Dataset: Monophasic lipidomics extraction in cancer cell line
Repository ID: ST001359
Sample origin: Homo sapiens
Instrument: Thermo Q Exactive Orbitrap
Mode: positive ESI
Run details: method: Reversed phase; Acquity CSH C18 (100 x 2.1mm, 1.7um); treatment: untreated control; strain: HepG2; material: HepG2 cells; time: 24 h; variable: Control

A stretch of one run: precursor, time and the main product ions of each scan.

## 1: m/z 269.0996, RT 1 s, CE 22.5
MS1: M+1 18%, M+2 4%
BEGIN PEAKS
116.143 [4];
163.063 [1];
251.201 [1];
269.099 [100]
END PEAKS

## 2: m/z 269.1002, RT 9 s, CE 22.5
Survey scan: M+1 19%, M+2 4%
BEGIN PEAKS
116.143 [4];
241.067 [1];
251.202 [1];
269.099 [100]
END PEAKS

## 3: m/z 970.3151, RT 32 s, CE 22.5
BEGIN PEAKS
414.269 [47];
441.271 [100];
485.295 [47];
502.322 [42];
529.326 [37];
573.345 [45];
678.431 [42];
749.466 [51];
766.484 [43];
767.476 [38];
784.492 [37];
854.524 [38];
855.520 [55];
942.591 [42]
END PEAKS

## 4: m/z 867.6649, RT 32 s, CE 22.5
BEGIN PEAKS
415.259 [63];
441.271 [62];
459.284 [100];
503.307 [59];
573.360 [64];
678.426 [52];
679.424 [74];
744.019 [49];
759.736 [50];
767.466 [57];
772.982 [54];
828.517 [61];
854.533 [52];
855.517 [71]
END PEAKS

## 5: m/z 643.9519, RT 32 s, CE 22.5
BEGIN PEAKS
408.056 [23];
415.255 [100];
428.268 [32];
441.271 [40];
459.281 [97];
476.307 [34];
485.295 [36];
503.308 [54];
520.340 [33];
547.333 [49];
564.360 [38];
590.375 [36];
591.358 [93];
603.856 [29]
END PEAKS

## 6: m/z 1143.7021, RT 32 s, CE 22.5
BEGIN PEAKS
414.272 [35];
441.274 [100];
485.296 [39];
529.322 [70];
546.347 [43];
661.406 [35];
705.430 [33];
898.561 [35];
987.619 [41];
1030.641 [88];
1075.669 [43];
1118.702 [93];
1119.677 [38];
1136.687 [35]
END PEAKS

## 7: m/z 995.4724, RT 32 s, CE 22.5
BEGIN PEAKS
414.270 [49];
441.274 [100];
485.298 [44];
573.352 [41];
617.377 [47];
766.476 [71];
810.508 [42];
855.530 [97];
898.567 [95];
899.560 [78];
916.573 [80];
942.592 [82];
960.599 [65];
986.612 [45]
END PEAKS

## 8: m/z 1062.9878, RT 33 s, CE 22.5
BEGIN PEAKS
441.269 [100];
458.299 [50];
547.337 [49];
573.351 [47];
678.428 [47];
810.515 [43];
916.566 [39];
942.589 [40];
943.581 [42];
1004.622 [48];
1030.643 [43];
1031.634 [53];
1048.651 [47]
END PEAKS

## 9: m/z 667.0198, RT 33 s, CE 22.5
BEGIN PEAKS
415.257 [100];
441.271 [37];
459.282 [98];
460.283 [31];
503.309 [95];
520.333 [78];
547.337 [92];
564.360 [38];
573.354 [33];
590.370 [37];
591.359 [47];
608.389 [48];
635.392 [90];
652.418 [83]
END PEAKS

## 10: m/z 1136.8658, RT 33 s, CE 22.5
BEGIN PEAKS
441.271 [100];
485.296 [69];
573.352 [81];
634.396 [67];
854.538 [40];
855.526 [76];
916.560 [39];
943.588 [42];
1004.631 [39];
1030.641 [70];
1031.640 [81];
1074.670 [75];
1075.657 [39];
1119.668 [69]
END PEAKS

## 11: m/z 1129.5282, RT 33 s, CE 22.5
BEGIN PEAKS
441.271 [100];
485.297 [37];
502.324 [64];
529.324 [36];
661.399 [60];
705.425 [67];
916.574 [68];
943.585 [36];
986.604 [38];
987.615 [61];
1031.643 [67];
1075.671 [62];
1118.702 [37];
1129.512 [66]
END PEAKS

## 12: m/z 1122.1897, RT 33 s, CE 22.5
BEGIN PEAKS
415.256 [58];
441.273 [92];
485.299 [78];
529.324 [62];
573.355 [66];
767.472 [57];
898.565 [65];
942.591 [61];
986.613 [58];
987.609 [89];
1030.639 [97];
1074.677 [72];
1092.681 [62];
1119.691 [100]
END PEAKS

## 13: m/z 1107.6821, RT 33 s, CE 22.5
BEGIN PEAKS
441.270 [100];
485.299 [76];
502.324 [67];
529.324 [85];
573.353 [72];
590.373 [62];
828.525 [71];
872.548 [65];
942.583 [61];
960.599 [95];
986.611 [92];
1030.649 [74];
1092.671 [66];
1107.683 [70]
END PEAKS

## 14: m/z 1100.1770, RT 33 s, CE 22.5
BEGIN PEAKS
414.271 [62];
441.269 [100];
458.297 [56];
485.298 [69];
529.323 [51];
722.448 [51];
766.482 [64];
784.495 [54];
942.585 [61];
986.611 [71];
1004.623 [68];
1030.645 [85];
1031.636 [54];
1074.665 [77]
END PEAKS

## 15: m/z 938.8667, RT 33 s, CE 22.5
BEGIN PEAKS
415.257 [82];
441.271 [100];
459.282 [82];
485.296 [85];
502.324 [59];
503.312 [56];
529.326 [74];
573.351 [56];
722.456 [73];
767.474 [61];
784.493 [59];
811.501 [62];
828.520 [57];
916.573 [84]
END PEAKS

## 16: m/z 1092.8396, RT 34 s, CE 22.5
BEGIN PEAKS
415.256 [79];
441.272 [100];
485.298 [67];
529.323 [80];
679.423 [64];
766.486 [64];
810.506 [79];
942.589 [64];
943.580 [73];
1030.646 [65];
1031.632 [72];
1048.646 [76];
1075.656 [73];
1092.846 [94]
END PEAKS

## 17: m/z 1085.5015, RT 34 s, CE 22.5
BEGIN PEAKS
441.268 [100];
485.297 [91];
503.315 [56];
529.326 [59];
634.403 [53];
679.421 [62];
810.508 [62];
899.553 [68];
942.583 [73];
987.610 [63];
1004.625 [51];
1030.637 [54];
1031.631 [56];
1075.665 [74]
END PEAKS

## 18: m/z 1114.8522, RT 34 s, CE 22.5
BEGIN PEAKS
414.270 [57];
441.270 [100];
485.296 [57];
617.376 [59];
652.413 [50];
811.499 [61];
854.535 [58];
899.554 [52];
942.581 [52];
986.610 [67];
1030.635 [60];
1031.638 [57];
1092.662 [50];
1114.845 [97]
END PEAKS

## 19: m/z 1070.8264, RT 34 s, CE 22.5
BEGIN PEAKS
415.258 [58];
441.272 [100];
678.431 [60];
854.535 [52];
898.565 [57];
916.567 [50];
942.584 [79];
986.609 [74];
987.608 [52];
1004.631 [62];
1030.639 [92];
1031.635 [71];
1048.644 [54];
1070.831 [60]
END PEAKS

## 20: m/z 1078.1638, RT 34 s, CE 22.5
BEGIN PEAKS
441.270 [100];
485.296 [66];
590.377 [62];
723.447 [50];
766.484 [51];
810.512 [59];
855.532 [50];
898.565 [52];
899.563 [56];
942.586 [57];
987.616 [61];
1030.642 [73];
1075.655 [80];
1078.162 [72]
END PEAKS

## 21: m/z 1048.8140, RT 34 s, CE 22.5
BEGIN PEAKS
441.268 [61];
485.297 [45];
722.455 [42];
766.480 [37];
767.468 [42];
898.562 [38];
942.588 [48];
943.577 [36];
986.619 [47];
987.606 [54];
1004.627 [43];
1030.633 [41];
1031.633 [35];
1048.823 [100]
END PEAKS

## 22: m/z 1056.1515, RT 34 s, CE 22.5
BEGIN PEAKS
441.267 [100];
485.296 [65];
529.324 [56];
722.457 [51];
766.482 [49];
898.560 [51];
942.587 [49];
943.584 [46];
960.600 [60];
986.610 [63];
987.609 [51];
1004.621 [53];
1030.641 [61];
1031.639 [59]
END PEAKS

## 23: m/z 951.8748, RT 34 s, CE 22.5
BEGIN PEAKS
415.256 [93];
441.269 [97];
485.297 [87];
529.324 [79];
547.337 [71];
617.379 [64];
634.404 [67];
722.456 [82];
784.491 [67];
811.503 [62];
855.525 [80];
899.560 [72];
916.567 [100];
942.587 [70]
END PEAKS

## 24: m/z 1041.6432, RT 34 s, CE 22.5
BEGIN PEAKS
415.256 [73];
441.271 [88];
458.295 [72];
485.292 [100];
503.313 [70];
547.337 [71];
854.532 [91];
855.529 [75];
899.555 [73];
942.585 [73];
943.579 [91];
986.612 [93];
987.612 [73];
1041.646 [89]
END PEAKS

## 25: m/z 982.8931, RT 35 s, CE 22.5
BEGIN PEAKS
414.268 [93];
415.258 [76];
441.269 [97];
459.284 [92];
485.298 [75];
573.352 [75];
723.448 [75];
810.509 [76];
854.536 [88];
855.531 [85];
899.550 [100];
942.583 [74];
943.578 [75];
960.600 [73]
END PEAKS

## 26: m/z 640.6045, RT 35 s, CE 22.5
BEGIN PEAKS
415.253 [98];
441.270 [46];
459.281 [100];
476.306 [30];
503.308 [96];
504.305 [25];
520.334 [47];
529.323 [19];
547.333 [77];
564.361 [47];
591.362 [82];
608.389 [47];
635.390 [82];
636.391 [29]
END PEAKS

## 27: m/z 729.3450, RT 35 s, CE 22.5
BEGIN PEAKS
415.254 [100];
441.270 [95];
459.284 [98];
502.326 [28];
503.306 [93];
547.338 [75];
562.344 [27];
564.360 [44];
590.372 [28];
591.364 [66];
635.390 [74];
679.417 [77];
696.438 [28];
723.442 [88]
END PEAKS

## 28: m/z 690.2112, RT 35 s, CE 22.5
BEGIN PEAKS
415.254 [100];
422.269 [21];
441.272 [59];
459.284 [65];
476.313 [26];
485.299 [46];
503.309 [71];
520.333 [42];
547.340 [47];
591.366 [65];
608.388 [24];
635.390 [53];
652.417 [49];
679.417 [60]
END PEAKS

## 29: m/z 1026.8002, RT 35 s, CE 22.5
BEGIN PEAKS
441.268 [100];
458.298 [51];
459.285 [59];
485.298 [56];
591.364 [52];
635.394 [57];
678.428 [58];
828.520 [64];
898.559 [55];
899.557 [71];
942.590 [52];
960.589 [52];
986.613 [67];
1004.620 [62]
END PEAKS

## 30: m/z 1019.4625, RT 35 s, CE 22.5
BEGIN PEAKS
415.258 [47];
441.271 [87];
458.297 [52];
459.287 [48];
485.300 [50];
722.457 [43];
723.448 [49];
810.513 [50];
828.528 [47];
854.538 [47];
986.616 [62];
987.607 [61];
1004.632 [45];
1019.473 [100]
END PEAKS

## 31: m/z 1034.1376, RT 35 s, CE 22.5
BEGIN PEAKS
414.271 [59];
441.270 [100];
485.298 [78];
503.312 [58];
529.324 [64];
722.449 [74];
766.481 [66];
854.535 [68];
916.569 [64];
942.590 [81];
986.611 [90];
987.609 [72];
1030.639 [66];
1031.630 [60]
END PEAKS

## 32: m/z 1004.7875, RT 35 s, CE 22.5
BEGIN PEAKS
415.255 [83];
441.272 [85];
459.282 [77];
485.297 [100];
502.325 [93];
573.351 [82];
723.443 [50];
766.481 [74];
854.535 [79];
916.577 [50];
942.586 [87];
960.594 [85];
987.588 [72];
1004.796 [95]
END PEAKS

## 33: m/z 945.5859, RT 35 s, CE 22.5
BEGIN PEAKS
415.253 [100];
441.271 [81];
459.285 [83];
485.292 [93];
503.312 [87];
591.367 [83];
635.391 [75];
722.458 [79];
766.481 [76];
810.509 [89];
811.498 [75];
898.557 [91];
899.550 [74];
942.587 [97]
END PEAKS

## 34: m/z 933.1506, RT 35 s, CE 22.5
BEGIN PEAKS
415.256 [83];
441.271 [100];
459.287 [70];
485.296 [98];
502.325 [71];
529.326 [72];
635.386 [72];
723.448 [65];
784.493 [63];
854.528 [75];
855.530 [74];
872.544 [64];
898.562 [71];
916.572 [67]
END PEAKS

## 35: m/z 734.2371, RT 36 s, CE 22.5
BEGIN PEAKS
415.255 [100];
441.270 [66];
459.279 [58];
485.300 [33];
503.308 [70];
547.339 [75];
564.359 [31];
590.379 [31];
591.364 [70];
608.387 [31];
635.391 [75];
679.415 [61];
696.437 [59];
723.445 [71]
END PEAKS

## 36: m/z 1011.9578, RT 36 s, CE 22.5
BEGIN PEAKS
415.257 [68];
441.271 [100];
485.296 [70];
529.327 [65];
546.351 [70];
722.458 [59];
740.460 [39];
766.486 [39];
828.521 [38];
872.547 [66];
899.553 [63];
916.565 [62];
960.595 [95];
986.617 [93]
END PEAKS

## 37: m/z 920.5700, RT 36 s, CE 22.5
BEGIN PEAKS
415.257 [98];
441.269 [68];
459.283 [88];
485.297 [100];
503.314 [68];
546.355 [63];
547.336 [94];
723.447 [78];
766.480 [65];
767.470 [89];
810.503 [67];
811.502 [87];
828.516 [63];
916.573 [88]
END PEAKS

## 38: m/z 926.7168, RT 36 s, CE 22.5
BEGIN PEAKS
414.273 [59];
415.258 [59];
441.270 [100];
459.283 [69];
485.297 [64];
503.313 [57];
547.343 [65];
810.510 [85];
811.501 [55];
828.523 [57];
872.546 [68];
898.573 [66];
899.550 [93];
916.570 [60]
END PEAKS

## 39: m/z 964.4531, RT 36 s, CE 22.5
BEGIN PEAKS
441.269 [100];
459.283 [54];
485.298 [73];
529.324 [66];
547.337 [56];
723.440 [52];
855.526 [61];
872.540 [61];
898.563 [62];
899.558 [52];
916.575 [55];
942.580 [57];
943.576 [76];
960.601 [67]
END PEAKS

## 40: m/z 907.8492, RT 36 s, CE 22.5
BEGIN PEAKS
414.272 [59];
415.259 [72];
441.273 [100];
459.285 [69];
485.300 [87];
502.326 [37];
503.313 [71];
573.353 [60];
634.410 [69];
679.421 [65];
723.451 [55];
766.483 [83];
784.494 [70];
872.553 [68]
END PEAKS

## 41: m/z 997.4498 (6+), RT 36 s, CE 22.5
BEGIN PEAKS
441.267 [100];
766.484 [64];
811.501 [64];
986.619 [57];
987.598 [58];
1004.626 [77];
1031.640 [65];
1092.677 [68];
1136.708 [64];
1162.714 [58];
1163.711 [58];
1251.780 [62];
1268.782 [63];
1312.798 [74]
END PEAKS

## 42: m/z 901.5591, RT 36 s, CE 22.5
BEGIN PEAKS
415.257 [81];
441.270 [100];
459.284 [77];
485.299 [65];
503.308 [65];
529.323 [63];
547.338 [59];
635.391 [70];
679.423 [76];
722.454 [65];
828.521 [62];
855.526 [74];
898.557 [77];
899.553 [75]
END PEAKS

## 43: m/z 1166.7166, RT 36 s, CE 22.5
BEGIN PEAKS
441.272 [100];
485.295 [32];
529.324 [31];
546.352 [31];
590.377 [37];
696.435 [34];
872.539 [33];
899.562 [39];
942.590 [35];
943.585 [34];
1048.644 [39];
1136.716 [38];
1162.709 [34];
1166.721 [82]
END PEAKS

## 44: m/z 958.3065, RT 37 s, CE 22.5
BEGIN PEAKS
414.269 [70];
415.257 [69];
441.271 [100];
459.281 [37];
485.298 [84];
529.325 [37];
679.418 [38];
766.483 [64];
784.489 [64];
855.532 [65];
899.554 [86];
916.576 [61];
942.592 [38];
943.586 [38]
END PEAKS

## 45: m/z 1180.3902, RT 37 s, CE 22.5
BEGIN PEAKS
441.270 [63];
459.286 [73];
485.299 [62];
705.435 [79];
737.265 [62];
986.603 [84];
987.607 [69];
1048.643 [92];
1053.662 [65];
1076.655 [75];
1086.113 [71];
1110.695 [75];
1162.710 [80];
1178.230 [100]
END PEAKS

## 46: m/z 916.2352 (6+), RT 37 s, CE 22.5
BEGIN PEAKS
397.243 [100];
748.104 [30];
811.500 [38];
918.557 [40];
960.661 [30];
1048.636 [42];
1180.738 [53];
1296.810 [31];
1314.815 [36];
1404.879 [39];
1576.994 [45];
2662.053 [47];
2864.187 [35];
3568.981 [42]
END PEAKS

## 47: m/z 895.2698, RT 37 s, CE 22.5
BEGIN PEAKS
415.254 [86];
441.269 [100];
459.281 [67];
503.305 [62];
529.325 [64];
591.367 [80];
678.431 [54];
767.474 [66];
784.488 [52];
811.503 [57];
828.512 [71];
854.535 [58];
855.525 [59];
872.544 [63]
END PEAKS

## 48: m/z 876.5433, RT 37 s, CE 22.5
BEGIN PEAKS
414.268 [34];
415.256 [78];
441.269 [100];
459.278 [61];
529.322 [36];
546.350 [35];
547.339 [71];
723.446 [62];
740.466 [37];
784.484 [36];
811.498 [71];
854.530 [65];
855.527 [55];
872.540 [57]
END PEAKS

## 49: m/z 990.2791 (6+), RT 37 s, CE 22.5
BEGIN PEAKS
441.272 [100];
485.298 [69];
784.489 [68];
916.571 [87];
960.601 [69];
986.618 [73];
1030.645 [70];
1031.635 [72];
1092.681 [95];
1136.697 [81];
1180.727 [95];
1206.744 [76];
1339.800 [69];
1356.835 [90]
END PEAKS

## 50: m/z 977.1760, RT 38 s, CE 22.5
BEGIN PEAKS
415.253 [78];
441.274 [68];
443.287 [63];
485.297 [74];
503.309 [64];
529.322 [87];
591.364 [81];
635.384 [69];
723.450 [73];
784.491 [77];
810.501 [91];
899.559 [100];
943.579 [71];
965.107 [60]
END PEAKS

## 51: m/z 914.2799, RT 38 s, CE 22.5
BEGIN PEAKS
415.255 [69];
441.270 [100];
476.302 [65];
485.295 [70];
573.345 [65];
590.372 [80];
634.407 [74];
678.429 [75];
705.431 [66];
740.468 [84];
767.475 [64];
810.500 [74];
811.501 [69];
898.562 [81]
END PEAKS

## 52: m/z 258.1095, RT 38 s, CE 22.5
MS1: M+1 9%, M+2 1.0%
BEGIN PEAKS
86.096 [2];
104.107 [100];
125.000 [3];
184.073 [4];
258.110 [53]
END PEAKS

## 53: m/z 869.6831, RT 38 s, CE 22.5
BEGIN PEAKS
441.268 [100];
459.286 [85];
486.017 [58];
548.947 [73];
617.373 [85];
631.736 [85];
658.976 [64];
678.418 [93];
723.444 [91];
861.940 [95]
END PEAKS

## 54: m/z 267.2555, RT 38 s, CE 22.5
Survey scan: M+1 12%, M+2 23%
BEGIN PEAKS
91.231 [2];
91.237 [2];
116.143 [100];
122.072 [3];
130.159 [6]
END PEAKS

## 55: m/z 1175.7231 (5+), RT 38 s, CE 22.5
BEGIN PEAKS
692.402 [31];
920.030 [30];
1137.232 [38];
1175.722 [100];
1383.847 [48];
1436.820 [44];
3349.482 [35];
4031.381 [38];
4725.523 [43]
END PEAKS

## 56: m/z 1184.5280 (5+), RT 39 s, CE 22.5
BEGIN PEAKS
613.942 [62];
836.778 [66];
1011.562 [74];
1220.160 [70];
1261.692 [74];
1356.778 [89];
1448.081 [78];
2420.225 [86];
4640.457 [100]
END PEAKS

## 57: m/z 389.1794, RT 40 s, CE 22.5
BEGIN PEAKS
80.948 [3];
96.922 [41];
98.919 [4];
104.107 [24];
133.086 [5];
212.975 [14];
214.006 [59];
215.009 [5];
258.110 [97];
270.934 [13];
271.965 [100];
271.994 [4];
272.968 [16];
273.962 [48]
END PEAKS

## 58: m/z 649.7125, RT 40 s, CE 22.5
BEGIN PEAKS
479.621 [100];
546.680 [76]
END PEAKS

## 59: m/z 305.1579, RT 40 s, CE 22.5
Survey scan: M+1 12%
BEGIN PEAKS
110.071 [1];
112.087 [9];
150.055 [1];
156.077 [3];
232.107 [1];
243.125 [2];
261.135 [3];
264.081 [1];
270.087 [1];
288.098 [1];
305.156 [100]
END PEAKS

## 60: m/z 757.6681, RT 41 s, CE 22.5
BEGIN PEAKS
73.029 [3];
89.060 [22];
102.068 [4];
133.086 [19];
177.113 [4];
256.821 [5];
271.965 [10];
404.212 [3];
410.346 [4];
465.810 [3];
486.655 [4];
488.655 [60];
490.653 [100];
622.190 [4]
END PEAKS

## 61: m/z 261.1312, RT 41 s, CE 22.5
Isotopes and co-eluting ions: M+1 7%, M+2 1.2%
BEGIN PEAKS
80.948 [1];
82.945 [3];
135.003 [3];
164.930 [2];
198.974 [1];
199.978 [1];
261.131 [100]
END PEAKS

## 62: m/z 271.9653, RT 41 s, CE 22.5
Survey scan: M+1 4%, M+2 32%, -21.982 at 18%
BEGIN PEAKS
214.006 [100];
271.965 [27]
END PEAKS

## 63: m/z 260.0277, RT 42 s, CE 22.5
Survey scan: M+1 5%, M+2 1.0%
BEGIN PEAKS
82.945 [20];
90.977 [8];
104.107 [8];
134.019 [31];
144.102 [6];
167.980 [49];
185.990 [8];
192.015 [54];
192.041 [7];
198.974 [95];
216.984 [6];
219.083 [6];
242.016 [6];
260.027 [100]
END PEAKS

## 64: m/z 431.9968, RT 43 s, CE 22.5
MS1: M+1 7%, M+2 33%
BEGIN PEAKS
89.060 [3];
104.107 [5];
112.896 [3];
133.086 [3];
160.034 [7];
169.986 [3];
226.952 [3];
227.955 [4];
236.992 [2];
280.092 [3];
296.066 [14];
374.037 [100]
END PEAKS

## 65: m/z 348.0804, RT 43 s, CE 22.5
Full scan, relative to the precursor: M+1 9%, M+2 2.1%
BEGIN PEAKS
96.922 [3];
104.107 [16];
198.974 [5];
221.018 [22];
280.069 [3];
280.092 [100]
END PEAKS

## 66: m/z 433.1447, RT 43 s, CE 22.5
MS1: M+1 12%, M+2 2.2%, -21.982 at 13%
BEGIN PEAKS
104.107 [21];
112.896 [36];
176.041 [8];
191.040 [5];
198.974 [8];
221.018 [15];
238.841 [5];
260.843 [6];
280.092 [100];
297.968 [5];
318.802 [7];
374.037 [9];
375.039 [25];
433.143 [13]
END PEAKS

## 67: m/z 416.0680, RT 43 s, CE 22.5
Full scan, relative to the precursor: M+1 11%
BEGIN PEAKS
96.922 [9];
104.107 [12];
112.896 [2];
164.030 [4];
221.019 [17];
222.868 [3];
229.981 [4];
232.897 [3];
280.058 [7];
280.092 [100];
287.939 [4];
289.935 [4];
302.829 [2]
END PEAKS

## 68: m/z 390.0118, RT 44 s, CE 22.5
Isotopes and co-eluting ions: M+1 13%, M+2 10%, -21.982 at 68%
BEGIN PEAKS
80.948 [1];
112.896 [2];
185.960 [7];
191.041 [2];
195.978 [1];
206.894 [1];
214.006 [10];
258.110 [3];
264.082 [12];
271.965 [13];
273.963 [8];
280.094 [1];
322.040 [5];
390.011 [100]
END PEAKS

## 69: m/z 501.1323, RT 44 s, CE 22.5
BEGIN PEAKS
96.922 [8];
104.107 [8];
112.896 [100];
226.952 [8];
232.897 [8];
238.841 [12];
248.870 [10];
260.844 [43];
280.092 [39];
297.967 [23];
318.803 [36];
328.832 [29];
374.035 [22];
375.039 [47]
END PEAKS

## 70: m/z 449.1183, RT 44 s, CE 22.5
BEGIN PEAKS
108.949 [50];
112.896 [55];
176.041 [12];
176.936 [45];
207.015 [12];
229.981 [12];
242.925 [14];
244.923 [100];
276.820 [15];
280.093 [52];
296.067 [45];
334.777 [32];
375.040 [24];
391.014 [41]
END PEAKS

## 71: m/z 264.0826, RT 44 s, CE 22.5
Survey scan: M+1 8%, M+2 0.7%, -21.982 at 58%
BEGIN PEAKS
96.922 [3];
112.896 [15];
134.019 [16];
146.982 [1];
164.930 [27];
168.963 [3];
190.009 [2];
196.878 [6];
206.055 [16];
216.061 [3];
222.889 [3];
228.038 [8];
246.071 [15];
264.082 [100]
END PEAKS

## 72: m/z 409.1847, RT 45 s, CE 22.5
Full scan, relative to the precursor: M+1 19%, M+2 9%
BEGIN PEAKS
52.947 [1];
100.890 [1];
112.896 [1];
196.879 [1];
212.852 [1];
243.858 [1];
294.789 [1];
409.183 [100]
END PEAKS

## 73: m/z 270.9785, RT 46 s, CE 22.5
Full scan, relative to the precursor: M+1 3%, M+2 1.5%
BEGIN PEAKS
135.003 [100];
140.068 [4];
196.878 [3];
202.886 [15];
212.852 [3];
220.896 [5];
229.981 [3]
END PEAKS

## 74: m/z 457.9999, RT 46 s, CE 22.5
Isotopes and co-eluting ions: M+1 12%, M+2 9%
BEGIN PEAKS
185.960 [2];
281.083 [2];
374.037 [55];
390.011 [100];
411.993 [3]
END PEAKS

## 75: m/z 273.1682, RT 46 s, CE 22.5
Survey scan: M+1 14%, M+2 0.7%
BEGIN PEAKS
164.930 [1];
273.167 [100]
END PEAKS

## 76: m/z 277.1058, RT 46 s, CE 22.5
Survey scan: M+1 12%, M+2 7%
BEGIN PEAKS
70.924 [1];
99.044 [1];
122.924 [11];
124.923 [19];
150.977 [1];
157.049 [1];
164.930 [1];
202.885 [1];
205.986 [3];
209.014 [1];
277.105 [100]
END PEAKS

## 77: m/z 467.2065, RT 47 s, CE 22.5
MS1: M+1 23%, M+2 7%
BEGIN PEAKS
51.912 [4];
55.001 [1];
77.060 [1];
271.079 [1];
285.212 [1];
342.857 [1];
467.204 [100]
END PEAKS

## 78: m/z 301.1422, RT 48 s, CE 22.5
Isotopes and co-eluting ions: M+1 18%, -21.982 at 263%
BEGIN PEAKS
96.922 [24];
164.930 [26];
180.904 [100];
186.912 [30];
196.878 [7];
204.923 [8];
232.896 [6];
232.920 [8];
254.899 [32];
282.853 [23];
284.177 [5]
END PEAKS

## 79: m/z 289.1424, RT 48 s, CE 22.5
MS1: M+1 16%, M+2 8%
BEGIN PEAKS
72.100 [2];
72.927 [2];
234.031 [2];
289.139 [100]
END PEAKS

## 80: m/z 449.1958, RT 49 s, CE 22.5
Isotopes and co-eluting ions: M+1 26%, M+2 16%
BEGIN PEAKS
50.134 [35];
50.284 [20];
51.466 [22];
60.491 [23];
65.127 [23];
65.921 [21];
86.254 [24];
91.234 [100];
104.475 [26];
111.401 [25];
121.692 [27];
156.575 [30];
180.775 [25];
183.063 [25]
END PEAKS

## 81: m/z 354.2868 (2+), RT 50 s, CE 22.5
BEGIN PEAKS
59.049 [5];
91.237 [2];
103.075 [100];
119.070 [5];
175.133 [16]
END PEAKS

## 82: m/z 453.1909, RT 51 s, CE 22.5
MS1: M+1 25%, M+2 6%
BEGIN PEAKS
51.049 [5];
60.926 [4];
88.016 [6];
112.025 [5];
124.121 [4];
130.147 [5];
196.878 [7];
287.814 [6];
298.826 [8];
368.123 [100];
397.125 [32]
END PEAKS

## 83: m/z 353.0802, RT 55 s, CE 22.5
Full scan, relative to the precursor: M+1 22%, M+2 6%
BEGIN PEAKS
54.934 [42];
74.097 [57];
75.100 [41];
181.782 [41];
196.878 [100];
198.079 [44];
288.863 [51];
353.082 [94]
END PEAKS

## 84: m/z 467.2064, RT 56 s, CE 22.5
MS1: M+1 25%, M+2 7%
BEGIN PEAKS
51.912 [3];
81.968 [2];
134.912 [2];
161.935 [2];
190.938 [2];
239.180 [2];
467.205 [100]
END PEAKS

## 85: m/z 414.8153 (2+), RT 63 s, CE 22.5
BEGIN PEAKS
88.112 [20];
91.232 [9];
174.896 [100];
180.904 [14];
196.878 [34];
267.123 [24];
285.133 [66];
285.162 [5];
286.136 [7];
298.826 [24];
316.836 [26];
323.184 [8];
341.195 [33];
342.197 [7]
END PEAKS

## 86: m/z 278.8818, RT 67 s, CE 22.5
BEGIN PEAKS
57.070 [5];
149.023 [100];
158.922 [3];
180.904 [9];
205.086 [3]
END PEAKS

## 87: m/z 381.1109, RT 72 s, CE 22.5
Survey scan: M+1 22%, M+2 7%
BEGIN PEAKS
51.029 [8];
77.876 [8];
87.113 [8];
102.128 [100];
109.005 [10];
284.838 [9];
374.855 [9]
END PEAKS

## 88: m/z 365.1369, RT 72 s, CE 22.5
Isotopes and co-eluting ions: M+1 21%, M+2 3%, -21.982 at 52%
BEGIN PEAKS
88.112 [2];
91.062 [2];
155.076 [2];
256.127 [3];
283.720 [3];
365.134 [100]
END PEAKS

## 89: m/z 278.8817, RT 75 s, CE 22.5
BEGIN PEAKS
57.070 [5];
149.023 [100];
180.904 [9];
205.086 [4]
END PEAKS

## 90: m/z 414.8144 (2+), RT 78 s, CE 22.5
BEGIN PEAKS
88.112 [25];
91.234 [47];
155.403 [6];
174.896 [100];
180.904 [9];
196.878 [43];
256.890 [9];
274.902 [8];
294.856 [6];
298.826 [44];
316.836 [60];
438.917 [6];
476.893 [6];
753.599 [5]
END PEAKS

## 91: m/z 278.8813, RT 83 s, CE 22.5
BEGIN PEAKS
57.070 [13];
149.023 [100];
158.922 [2];
180.904 [8];
205.086 [3]
END PEAKS
